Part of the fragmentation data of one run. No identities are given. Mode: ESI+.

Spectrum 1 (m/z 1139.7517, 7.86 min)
153.054   417 / 365.190   778 / 477.318   10000 / 478.321   3311 / 479.325   1132 / 685.434   1580 / 686.437   480

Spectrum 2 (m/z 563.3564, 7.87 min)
107.052   3058 / 139.077   3706 / 161.059   5235 / 191.106   3236 / 193.079   2940 / 198.085   3411 / 254.137   7883 / 270.916   3706 / 280.122   3528 / 310.319   4530 / 327.353   3999 / 375.059   3118 / 389.249   3999 / 430.423   3001 / 440.449   3293 / 444.334   2940 / 451.224   5588 / 500.371   6179 / 501.380   3236 / 503.345   3764 / 560.387   8061 / 561.396   10000

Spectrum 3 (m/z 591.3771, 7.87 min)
101.059   1802 / 151.053   2117 / 153.095   2117 / 166.100   1892 / 203.064   1937 / 205.086   1802 / 242.848   1982 / 243.124   1757 / 293.085   2297 / 309.354   1982 / 321.853   1937 / 367.149   2297 / 479.256   9551 / 481.309   2117 / 551.414   1802 / 553.428   2433 / 588.357   1847 / 588.462   2343 / 589.277   2837 / 589.378   1937 / 589.433   6216 / 591.377   10000

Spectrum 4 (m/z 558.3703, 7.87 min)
107.051   6929 / 121.018   4568 / 133.101   4409 / 162.129   5273 / 172.117   4409 / 178.124   4568 / 190.122   7480 / 191.113   6455 / 209.140   4253 / 211.995   4568 / 236.128   5986 / 254.146   10000 / 305.168   6221 / 334.124   8345 / 335.134   5356 / 385.226   4568 / 388.250   7876 / 446.233   5356 / 448.267   5591 / 498.358   6299 / 500.371   8267 / 501.370   5117

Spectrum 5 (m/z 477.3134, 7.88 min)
125.063   4512 / 135.045   1616 / 145.102   1582 / 153.055   10000 / 154.054   3467 / 155.059   1549 / 163.112   1718 / 171.064   9697 / 173.132   1582 / 180.045   2189 / 191.128   1549 / 193.048   1750 / 305.171   2491 / 347.181   2827 / 348.174   1582 / 365.192   6128 / 366.195   4443 / 417.297   4075 / 418.294   1986 / 475.326   4917 / 475.386   2256 / 477.318   7778

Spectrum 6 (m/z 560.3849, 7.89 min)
162.130   4043 / 163.111   2083 / 179.109   2737 / 181.119   1549 / 197.080   5156 / 208.134   1840 / 236.128   4309 / 237.122   2107 / 253.124   1937 / 254.138   1888 / 276.121   2445 / 305.169   3147 / 386.224   1573 / 388.247   4722 / 389.249   1647 / 448.266   2324 / 449.260   1647 / 451.222   1816 / 500.369   4189 / 501.372   3608 / 558.374   2639 / 560.385   10000

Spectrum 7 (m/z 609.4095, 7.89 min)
135.122   970 / 153.050   947 / 226.061   924 / 227.206   1178 / 251.052   970 / 297.188   1155 / 301.137   924 / 344.187   993 / 355.076   1108 / 369.204   1178 / 385.186   993 / 385.284   1085 / 407.191   947 / 433.749   1016 / 441.216   1848 / 463.276   924 / 563.276   1108 / 565.460   970 / 606.491   1108 / 606.763   947 / 607.456   1639 / 609.415   10000

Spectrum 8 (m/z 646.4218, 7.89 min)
133.107   2197 / 164.069   1895 / 187.088   2273 / 188.143   1818 / 205.092   2046 / 217.138   2954 / 223.096   1855 / 244.140   2386 / 262.144   4773 / 263.146   2576 / 279.145   2878 / 280.157   2766 / 281.155   1970 / 320.707   2159 / 348.208   1855 / 414.264   2008 / 526.375   2159 / 586.415   2539 / 587.405   2273 / 644.081   1970 / 644.467   2615 / 646.425   10000

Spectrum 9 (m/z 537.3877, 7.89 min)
138.001   2937 / 147.114   3062 / 163.112   3000 / 173.787   2812 / 190.120   2812 / 208.134   5688 / 223.067   3313 / 236.122   2749 / 254.139   2688 / 269.983   2812 / 270.222   3625 / 283.039   3188 / 283.297   2749 / 285.818   3062 / 289.152   3438 / 335.801   2749 / 353.151   2688 / 353.798   2876 / 415.791   3000 / 455.503   2812 / 535.358   5249 / 537.391   10000

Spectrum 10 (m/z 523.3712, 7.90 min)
157.802   1412 / 167.969   1440 / 177.013   1095 / 194.031   1239 / 254.930   1268 / 257.137   1527 / 259.934   1153 / 260.043   1355 / 269.124   1584 / 285.963   1095 / 327.137   1902 / 358.218   1153 / 379.167   1239 / 381.251   1296 / 424.238   1153 / 470.095   1326 / 481.285   10000 / 482.289   3804 / 483.292   1959 / 521.297   1815 / 521.337   1182 / 523.375   5938

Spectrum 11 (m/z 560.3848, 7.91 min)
108.057   1395 / 162.125   1814 / 163.113   2023 / 179.069   1511 / 180.138   2325 / 190.124   1860 / 206.118   1628 / 208.135   2256 / 236.127   9858 / 250.175   1837 / 303.152   1418 / 305.168   2256 / 336.138   2512 / 388.242   4558 / 409.137   1418 / 448.261   4141 / 449.269   1418 / 500.368   4651 / 501.370   3162 / 503.351   1442 / 558.378   1534 / 560.389   10000

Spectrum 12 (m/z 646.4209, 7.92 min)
122.093   4792 / 123.978   4214 / 153.052   3718 / 160.101   4546 / 161.142   5122 / 169.987   5703 / 188.105   3884 / 197.971   3718 / 217.131   4712 / 228.140   4133 / 233.102   4297 / 235.134   3801 / 239.965   3718 / 257.149   4463 / 283.118   4546 / 302.125   8267 / 335.192   4214 / 599.328   3967 / 607.501   4875 / 644.120   5122 / 644.489   4297 / 646.428   10000

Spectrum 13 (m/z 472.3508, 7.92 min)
50.031   4651 / 97.067   3179 / 122.093   5503 / 125.059   4419 / 125.080   3179 / 135.046   3333 / 153.052   10000 / 154.054   2947 / 171.060   6357 / 189.097   3953 / 224.776   3411 / 234.100   2947 / 251.045   2947 / 255.145   4109 / 285.074   3333 / 292.876   3101 / 300.221   3101 / 347.174   3022 / 349.118   2869 / 433.313   3567 / 440.685   3257 / 452.149   3333

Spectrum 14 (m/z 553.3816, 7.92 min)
115.966   3091 / 119.053   3091 / 122.095   3152 / 162.132   3635 / 176.952   3152 / 187.922   2849 / 222.900   2849 / 236.122   3635 / 263.193   4121 / 279.168   2969 / 299.281   3757 / 313.175   10000 / 314.181   5454 / 331.163   3274 / 356.074   2788 / 367.674   3213 / 391.284   5757 / 392.286   4971 / 423.942   2910 / 521.313   2727 / 551.330   9092 / 551.397   4243

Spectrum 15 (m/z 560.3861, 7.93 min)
148.112   1508 / 162.126   2118 / 163.110   1724 / 175.036   988 / 190.117   1346 / 216.105   1346 / 236.129   2173 / 254.131   1418 / 306.274   1311 / 316.784   1113 / 336.137   988 / 363.121   988 / 386.233   1077 / 388.247   2532 / 389.249   2029 / 448.263   1796 / 449.257   1274 / 500.373   3682 / 501.379   2369 / 525.837   988 / 558.373   1526 / 560.390   10000

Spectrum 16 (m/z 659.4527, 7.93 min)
223.144   1699 / 269.148   1836 / 305.150   1644 / 307.102   1973 / 327.080   2603 / 331.201   2000 / 333.148   1973 / 334.127   1863 / 335.269   2000 / 381.282   2849 / 383.137   5864 / 395.303   1616 / 439.203   3152 / 465.335   3699 / 495.261   10000 / 496.272   2466 / 547.331   2164 / 548.338   2000 / 551.322   7534 / 599.434   2192 / 607.392   3123 / 659.461   5151

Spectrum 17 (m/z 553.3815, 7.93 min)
105.068   2391 / 133.094   2319 / 135.004   1848 / 181.119   3115 / 191.123   1957 / 200.142   1957 / 212.111   1920 / 236.125   2029 / 237.141   1884 / 254.142   1775 / 255.136   1775 / 275.112   1740 / 298.353   1848 / 313.177   6777 / 319.088   1740 / 391.284   3950 / 392.295   1884 / 527.326   1920 / 550.627   3623 / 551.327   10000 / 551.632   2428 / 553.375   1848

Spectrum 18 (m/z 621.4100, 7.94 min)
123.114   3599 / 148.112   3361 / 159.110   5199 / 240.967   3679 / 242.951   3522 / 265.184   4399 / 276.107   3442 / 311.295   7044 / 313.185   10000 / 348.108   3679 / 348.309   4242 / 358.388   3361 / 467.278   3760 / 536.340   4479 / 579.389   5762 / 587.861   3679 / 597.439   3599 / 604.628   4161 / 618.424   4640 / 618.785   4801 / 619.429   6722 / 619.503   4001

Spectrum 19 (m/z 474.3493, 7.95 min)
121.008   3081 / 147.119   3357 / 153.053   4590 / 167.954   3767 / 182.963   3289 / 197.073   3699 / 246.097   3081 / 249.069   10000 / 250.072   4314 / 291.109   5137 / 305.129   4041 / 317.227   3220 / 339.187   3494 / 347.175   4521 / 356.165   3357 / 361.185   6230 / 362.231   7466 / 365.191   4658 / 417.258   4453 / 471.345   5273 / 471.387   3220 / 474.351   10000

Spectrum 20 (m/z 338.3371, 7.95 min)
74.943   1552 / 107.050   1724 / 134.099   1940 / 136.128   2156 / 149.068   1594 / 177.164   1982 / 180.930   1982 / 184.890   2069 / 198.125   1466 / 216.777   2198 / 225.030   2328 / 228.176   2371 / 238.113   1638 / 255.184   1853 / 256.263   10000 / 256.971   1594 / 257.268   1681 / 258.268   1724 / 281.184   1810 / 284.125   1768 / 304.010   1552 / 336.279   1724

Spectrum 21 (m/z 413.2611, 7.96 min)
109.103   2384 / 111.082   3308 / 144.081   2922 / 150.091   3999 / 168.998   3923 / 174.115   3308 / 183.100   2461 / 188.067   3230 / 189.015   6768 / 201.109   2922 / 219.116   2769 / 301.142   10000 / 305.039   3845 / 311.100   3076 / 315.139   3770 / 341.195   3154 / 356.165   3923 / 371.229   2461 / 376.007   2461 / 410.358   3462 / 411.302   2307 / 411.347   3308

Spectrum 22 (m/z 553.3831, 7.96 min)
184.887   7036 / 213.141   2966 / 225.885   3379 / 231.205   2966 / 236.127   3794 / 260.117   3379 / 263.202   5103 / 270.857   3035 / 298.341   6416 / 313.177   9448 / 314.190   6138 / 332.149   3447 / 391.277   4966 / 392.277   3035 / 404.157   3447 / 443.278   6001 / 497.282   3999 / 550.623   5312 / 551.326   10000 / 551.367   4138 / 551.477   3311 / 551.634   5933

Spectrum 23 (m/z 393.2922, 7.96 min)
59.917   858 / 95.109   742 / 121.027   887 / 123.032   668 / 149.023   10000 / 150.029   1192 / 151.029   742 / 167.983   654 / 173.124   640 / 189.144   756 / 214.116   625 / 218.110   596 / 225.742   567 / 230.153   640 / 251.014   640 / 251.099   698 / 281.176   581 / 304.170   567 / 315.164   625 / 347.240   610 / 391.277   1003 / 393.292   1250

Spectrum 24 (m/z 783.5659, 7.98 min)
301.142   835 / 393.297   10000 / 394.300   2280 / 395.307   458 / 413.265   6187 / 414.269   1982

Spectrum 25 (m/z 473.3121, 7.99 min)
70.987   729 / 84.014   623 / 147.126   967 / 148.113   994 / 148.959   914 / 151.999   649 / 158.852   755 / 169.104   609 / 173.038   2703 / 184.895   808 / 195.801   636 / 211.256   702 / 217.249   755 / 249.066   10000 / 250.073   3577 / 260.801   623 / 305.129   6357 / 306.133   2053 / 361.191   8530 / 362.194   1907 / 363.219   941 / 417.260   755

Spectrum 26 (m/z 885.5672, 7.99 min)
301.142   520 / 413.265   2465 / 414.266   917 / 495.299   10000 / 496.302   3423 / 497.301   441

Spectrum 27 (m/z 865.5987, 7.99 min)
175.138   493 / 358.365   789 / 362.188   1064 / 365.190   515 / 382.149   493 / 393.297   4407 / 394.298   1206 / 406.958   614 / 413.265   1075 / 418.266   504 / 474.355   800 / 477.317   1611 / 479.302   493 / 490.054   493 / 495.298   10000 / 496.302   3750 / 497.309   954 / 642.385   493 / 663.941   537 / 845.050   570 / 862.221   515 / 865.599   537

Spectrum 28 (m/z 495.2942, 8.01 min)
107.968   509 / 108.079   1058 / 121.094   683 / 124.094   602 / 193.089   589 / 218.868   549 / 240.129   589 / 240.913   522 / 243.127   576 / 251.079   549 / 267.705   522 / 287.169   536 / 306.162   522 / 312.164   602 / 318.791   536 / 325.153   536 / 357.819   629 / 381.332   602 / 381.799   790 / 442.221   549 / 493.315   736 / 495.296   10000

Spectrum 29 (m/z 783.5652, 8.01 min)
106.068   774 / 106.984   667 / 122.095   917 / 124.085   1131 / 146.070   703 / 195.882   655 / 226.948   941 / 301.146   2095 / 302.144   881 / 315.878   738 / 391.283   3357 / 392.276   1405 / 393.297   9214 / 394.299   2905 / 413.264   10000 / 414.268   4380 / 415.276   1262 / 562.326   726 / 602.212   703 / 607.384   703 / 608.380   881 / 780.503   703

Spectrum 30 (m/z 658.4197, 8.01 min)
145.066   1639 / 176.140   1488 / 201.129   2307 / 202.135   1271 / 218.162   1321 / 219.133   1388 / 228.136   1973 / 230.155   2759 / 246.146   2542 / 247.143   1455 / 256.143   1655 / 274.140   5317 / 275.145   2040 / 292.153   6538 / 352.174   1355 / 374.153   1555 / 439.210   1371 / 486.272   2676 / 546.295   2024 / 598.410   2040 / 599.409   1371 / 658.428   10000

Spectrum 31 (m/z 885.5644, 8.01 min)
157.120   2205 / 221.082   2312 / 233.173   2366 / 248.137   2527 / 250.176   2527 / 280.993   2419 / 376.883   2688 / 379.826   2634 / 411.770   2688 / 456.289   2205 / 495.297   10000 / 513.301   2205 / 612.424   2205 / 624.715   2849 / 683.479   2473 / 703.453   2795 / 722.505   2312 / 775.486   2312 / 825.818   3010 / 837.533   3118 / 881.799   2581 / 884.058   2581

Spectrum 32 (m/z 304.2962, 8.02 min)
91.056   4900 / 112.026   3623 / 114.943   3289 / 120.083   2886 / 134.096   2820 / 140.994   2954 / 144.080   2954 / 152.067   2483 / 172.114   2281 / 204.174   3088 / 206.968   2416 / 207.211   3223 / 212.235   10000 / 213.241   2147 / 216.956   2080 / 217.146   2281 / 232.116   3557 / 234.110   2013 / 248.137   2954 / 289.156   2349 / 302.246   2080 / 302.290   4429

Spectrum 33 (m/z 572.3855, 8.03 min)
147.046   930 / 174.126   1467 / 187.104   939 / 202.121   2485 / 203.125   1184 / 220.133   910 / 230.120   1292 / 248.127   4434 / 249.125   724 / 266.135   3162 / 267.140   1106 / 288.113   1272 / 317.169   871 / 348.141   1262 / 400.244   1976 / 401.245   891 / 460.264   3806 / 461.268   1047 / 512.369   2798 / 513.375   1047 / 570.340   812 / 572.388   10000

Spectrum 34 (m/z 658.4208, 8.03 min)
108.094   1569 / 117.071   1348 / 168.098   1396 / 187.058   1422 / 200.147   1447 / 203.109   1471 / 203.137   2009 / 228.136   1790 / 229.122   1790 / 246.147   1666 / 274.148   2255 / 292.155   5049 / 383.137   1323 / 426.257   1372 / 486.275   1960 / 487.294   1447 / 495.272   1863 / 546.298   2133 / 547.291   1471 / 598.397   5762 / 599.411   1790 / 658.428   10000

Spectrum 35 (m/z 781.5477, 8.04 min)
98.039   2991 / 122.097   10000 / 207.102   2474 / 268.317   2629 / 301.141   4331 / 322.677   2834 / 337.148   2474 / 340.081   2732 / 343.168   3093 / 391.020   2578 / 391.280   7476 / 392.274   3298 / 401.910   3093 / 406.749   2681 / 413.264   4639 / 414.278   7734 / 442.945   3042 / 491.297   2681 / 495.253   2474 / 779.509   5566 / 779.899   2578 / 780.007   2732

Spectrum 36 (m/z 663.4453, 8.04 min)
117.868   2137 / 130.991   1759 / 151.080   2449 / 202.132   1862 / 267.083   1931 / 297.239   1897 / 327.076   2345 / 363.173   1931 / 379.236   2379 / 383.139   3965 / 384.144   1689 / 423.250   1793 / 439.197   3723 / 440.196   2449 / 495.269   5518 / 496.285   2656 / 549.353   2379 / 551.328   1931 / 575.367   1827 / 607.383   2069 / 619.334   2483 / 661.466   10000

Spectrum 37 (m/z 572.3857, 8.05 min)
119.050   723 / 147.116   784 / 174.129   968 / 175.113   2084 / 192.138   533 / 193.120   570 / 202.123   5752 / 220.132   1268 / 221.122   784 / 230.117   1642 / 248.129   4749 / 249.131   723 / 266.137   1735 / 288.122   1121 / 317.170   1146 / 348.142   1287 / 400.243   3076 / 460.268   4241 / 461.270   1636 / 512.370   2512 / 513.373   1274 / 572.393   10000

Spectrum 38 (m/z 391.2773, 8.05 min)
47.054   1090 / 59.079   1172 / 117.959   1117 / 122.091   1090 / 132.083   1090 / 138.022   954 / 147.092   1144 / 149.022   10000 / 149.063   1553 / 150.032   1635 / 151.151   1362 / 158.957   1307 / 163.142   1417 / 167.027   1063 / 184.892   1090 / 233.115   927 / 262.130   1035 / 262.168   1389 / 300.160   1008 / 305.163   1199 / 357.315   1144 / 360.168   1063

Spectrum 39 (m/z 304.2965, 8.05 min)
64.947   3333 / 89.070   3281 / 91.056   3281 / 121.013   1927 / 127.123   2291 / 128.058   2812 / 129.996   2084 / 154.069   2188 / 160.111   2708 / 162.913   2291 / 169.055   2396 / 172.080   3281 / 189.073   2500 / 202.050   2240 / 204.163   2084 / 212.235   10000 / 214.789   2135 / 232.203   2448 / 255.998   2605 / 258.143   2031 / 262.135   2864 / 292.155   1875

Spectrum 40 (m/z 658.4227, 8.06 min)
175.133   2305 / 179.005   3174 / 192.088   2651 / 201.083   2130 / 225.076   4087 / 228.138   3782 / 264.141   2435 / 265.064   2478 / 274.140   2261 / 292.147   3391 / 320.868   2651 / 358.222   2174 / 389.031   2522 / 435.167   2174 / 452.547   2174 / 487.282   3086 / 489.314   2651 / 551.331   2566 / 598.408   3174 / 602.520   2261 / 655.419   3608 / 658.432   10000

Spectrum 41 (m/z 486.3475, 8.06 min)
133.077   1726 / 141.869   1205 / 178.901   1857 / 184.895   1466 / 214.987   1238 / 223.141   1271 / 244.088   1238 / 262.104   2605 / 263.102   1564 / 265.064   1205 / 283.183   1205 / 314.817   1335 / 374.227   9478 / 375.233   1726 / 387.278   1271 / 399.305   1302 / 431.376   1271 / 468.370   1466 / 483.292   1335 / 483.384   1238 / 484.338   1433 / 486.350   10000

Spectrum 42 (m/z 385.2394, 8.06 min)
102.012   3447 / 118.972   4397 / 121.088   3621 / 123.116   3535 / 149.134   3535 / 158.959   4397 / 160.996   6895 / 162.994   7500 / 169.078   3706 / 172.109   4053 / 183.011   5000 / 184.885   3535 / 226.160   3879 / 271.791   4224 / 273.120   10000 / 287.159   3965 / 300.163   4138 / 313.117   3535 / 317.227   3706 / 337.162   4827 / 340.181   3621 / 371.190   3706

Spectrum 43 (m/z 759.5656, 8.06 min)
191.070   4661 / 212.096   4067 / 255.133   3645 / 266.813   3645 / 277.063   3899 / 291.220   3645 / 344.811   4407 / 391.280   7456 / 401.280   3645 / 402.817   3645 / 432.224   5591 / 481.308   4746 / 516.376   3982 / 546.361   3899 / 577.335   3899 / 582.353   3728 / 721.665   3899 / 756.148   3899 / 756.479   4321 / 757.013   4153 / 757.563   10000 / 757.993   4575

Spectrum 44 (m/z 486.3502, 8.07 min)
105.076   862 / 111.044   605 / 149.100   787 / 190.035   711 / 193.073   635 / 200.860   832 / 227.206   651 / 254.196   908 / 262.103   2588 / 270.929   696 / 279.720   666 / 286.953   742 / 307.222   681 / 321.121   923 / 346.332   635 / 373.191   651 / 374.227   6265 / 375.231   1528 / 397.784   666 / 430.418   620 / 483.367   862 / 486.355   10000

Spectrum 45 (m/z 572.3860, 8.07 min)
106.066   4622 / 121.081   5000 / 148.913   5000 / 169.086   5190 / 176.111   10000 / 182.898   5942 / 202.122   5283 / 220.129   8491 / 247.113   5942 / 248.128   7734 / 249.125   5093 / 266.144   4717 / 288.130   4812 / 319.148   4717 / 331.242   4812 / 359.230   5566 / 401.253   5757 / 438.275   4622 / 460.268   8018 / 512.372   7075 / 513.383   5190 / 569.325   5566

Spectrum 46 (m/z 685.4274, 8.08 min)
133.082   529 / 134.087   615 / 158.963   676 / 199.124   529 / 213.127   726 / 224.896   492 / 230.929   603 / 355.072   492 / 379.659   554 / 412.364   541 / 425.752   492 / 430.096   591 / 443.255   504 / 517.884   504 / 580.352   554 / 634.464   541 / 647.384   664 / 672.369   566 / 674.295   762 / 683.445   517 / 683.625   541 / 685.435   10000

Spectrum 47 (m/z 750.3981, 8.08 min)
117.078   1300 / 197.980   1153 / 251.127   1090 / 292.206   1048 / 430.253   1216 / 449.133   1048 / 487.189   1237 / 526.361   1342 / 549.035   1321 / 574.260   1069 / 636.431   1362 / 655.349   1090 / 693.349   1216 / 693.393   1237 / 693.632   1069 / 695.366   1865 / 709.381   10000 / 710.385   5093 / 711.379   7358 / 712.392   3669 / 713.389   1257 / 747.529   1405

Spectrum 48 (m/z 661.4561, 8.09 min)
81.911   2542 / 123.127   2119 / 187.917   2203 / 225.079   3687 / 336.242   2373 / 377.185   2585 / 383.142   7500 / 384.134   2203 / 439.202   3052 / 490.323   2161 / 495.267   3940 / 496.273   3855 / 549.318   2754 / 551.342   5464 / 553.325   2161 / 560.374   2161 / 602.431   2585 / 604.452   2203 / 607.401   3347 / 658.390   2288 / 659.415   3347 / 661.461   10000

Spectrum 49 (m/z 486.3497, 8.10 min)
130.941   1102 / 146.101   1143 / 168.031   1002 / 189.037   1002 / 198.784   1002 / 228.032   1122 / 240.151   1162 / 241.748   1182 / 244.093   982 / 251.159   962 / 262.062   1102 / 262.108   1943 / 264.928   982 / 265.064   1904 / 321.125   1302 / 331.181   1082 / 333.227   1022 / 374.229   10000 / 375.230   2045 / 377.189   1904 / 483.373   1042 / 486.352   9258

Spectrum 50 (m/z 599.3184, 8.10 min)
97.066   239 / 128.142   176 / 139.076   268 / 165.085   189 / 214.072   201 / 227.125   214 / 252.881   231 / 282.818   189 / 284.078   197 / 340.353   193 / 342.354   235 / 399.906   189 / 411.169   289 / 420.108   180 / 459.881   185 / 475.136   231 / 475.475   214 / 523.311   189 / 596.386   239 / 597.292   193 / 597.498   214 / 599.324   10000

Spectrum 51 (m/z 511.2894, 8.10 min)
99.052   2150 / 122.098   5400 / 151.974   2400 / 196.869   2400 / 208.098   2000 / 215.782   2350 / 219.145   2749 / 222.871   2600 / 230.195   1949 / 239.168   2200 / 259.167   2100 / 267.097   2100 / 272.813   2100 / 287.888   1949 / 308.801   2050 / 346.221   2450 / 359.138   2400 / 454.192   1949 / 473.285   1949 / 490.204   2300 / 492.861   2500 / 511.292   10000

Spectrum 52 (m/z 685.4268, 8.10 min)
108.080   5383 / 111.040   6283 / 130.084   6922 / 157.081   6539 / 170.967   6667 / 192.951   5642 / 201.097   6028 / 204.974   6794 / 228.946   7050 / 229.205   5894 / 255.238   6156 / 287.000   6156 / 395.291   5514 / 408.340   5767 / 413.254   6283 / 431.782   5642 / 446.711   5514 / 497.445   6667 / 499.453   5642 / 623.597   5514 / 682.148   6411 / 683.430   10000

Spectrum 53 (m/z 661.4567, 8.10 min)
161.072   1970 / 197.081   1970 / 203.155   2424 / 225.078   8711 / 226.954   2084 / 243.090   2046 / 327.077   2122 / 439.207   3940 / 468.220   2008 / 489.332   2159 / 490.292   2690 / 495.260   5303 / 496.280   2311 / 549.336   2576 / 550.333   2197 / 551.307   3145 / 551.350   2008 / 597.386   2197 / 601.440   3901 / 608.397   2803 / 659.460   2273 / 661.464   10000

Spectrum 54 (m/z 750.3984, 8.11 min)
89.993   1133 / 233.194   1155 / 243.941   1133 / 251.094   1220 / 267.084   1220 / 269.101   1372 / 387.208   1460 / 412.938   1177 / 489.187   1133 / 655.339   1133 / 685.437   1177 / 693.341   3398 / 693.726   1307 / 694.334   2310 / 695.346   1960 / 696.347   1613 / 707.879   1285 / 709.377   10000 / 710.382   5601 / 711.155   1198 / 711.380   7842 / 712.378   3704

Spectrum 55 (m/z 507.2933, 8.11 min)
104.974   1617 / 144.918   1323 / 149.024   1471 / 174.123   1471 / 208.238   1985 / 236.158   1617 / 243.128   1581 / 262.910   1508 / 288.902   1691 / 298.311   2206 / 321.126   2869 / 365.103   1508 / 371.144   1617 / 377.179   2279 / 378.183   3125 / 381.192   1544 / 461.299   1508 / 463.289   1691 / 463.336   1729 / 464.300   1617 / 499.595   1471 / 505.336   10000

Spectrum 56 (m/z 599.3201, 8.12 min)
140.078   892 / 164.069   797 / 184.105   987 / 195.097   854 / 226.951   1746 / 227.140   892 / 234.079   892 / 255.222   987 / 263.162   1063 / 283.266   740 / 287.709   854 / 294.869   873 / 325.296   797 / 349.714   854 / 457.983   873 / 505.261   740 / 552.345   948 / 557.395   740 / 580.559   759 / 589.463   797 / 596.671   873 / 599.326   10000

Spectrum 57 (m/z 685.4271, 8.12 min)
106.951   663 / 112.123   957 / 254.180   957 / 264.915   663 / 285.004   695 / 294.207   679 / 478.325   1034 / 501.590   679 / 553.326   833 / 555.339   679 / 559.135   771 / 567.378   695 / 573.925   695 / 590.846   663 / 593.239   663 / 655.067   741 / 659.946   926 / 675.375   663 / 681.456   648 / 682.371   941 / 683.109   911 / 685.435   10000

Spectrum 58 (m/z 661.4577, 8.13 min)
120.080   2512 / 135.043   2332 / 150.093   2332 / 151.074   3542 / 179.066   2422 / 213.147   2377 / 223.148   3408 / 225.074   3093 / 274.146   2825 / 346.142   2466 / 360.206   2600 / 377.196   4080 / 384.137   3049 / 439.202   3723 / 489.319   3767 / 495.262   3992 / 549.343   2422 / 551.333   3364 / 599.442   6143 / 601.445   3364 / 659.465   5742 / 661.459   10000

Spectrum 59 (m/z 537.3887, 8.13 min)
129.991   1543 / 157.103   1543 / 184.887   2344 / 195.102   1306 / 208.026   1454 / 216.926   1483 / 226.160   1632 / 237.119   1483 / 267.213   1395 / 280.866   1306 / 282.273   1216 / 283.802   1276 / 305.772   1306 / 318.802   2047 / 318.852   1246 / 408.791   1276 / 425.830   1306 / 496.348   1276 / 530.208   1514 / 533.283   1365 / 534.316   1632 / 537.396   10000

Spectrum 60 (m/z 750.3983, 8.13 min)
182.086   500 / 184.898   553 / 186.120   521 / 216.932   521 / 315.061   584 / 631.444   818 / 632.423   659 / 641.441   531 / 656.321   531 / 692.487   531 / 693.352   776 / 694.346   563 / 695.338   542 / 696.351   1509 / 697.353   723 / 709.381   10000 / 710.380   2891 / 711.381   3210 / 712.380   2700 / 713.389   712 / 747.480   531 / 748.282   648

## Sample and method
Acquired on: maXis
Sample: dose: 10 µM; run type: standard; extract: methanol
Project: NIH Pharmacologically Active Library
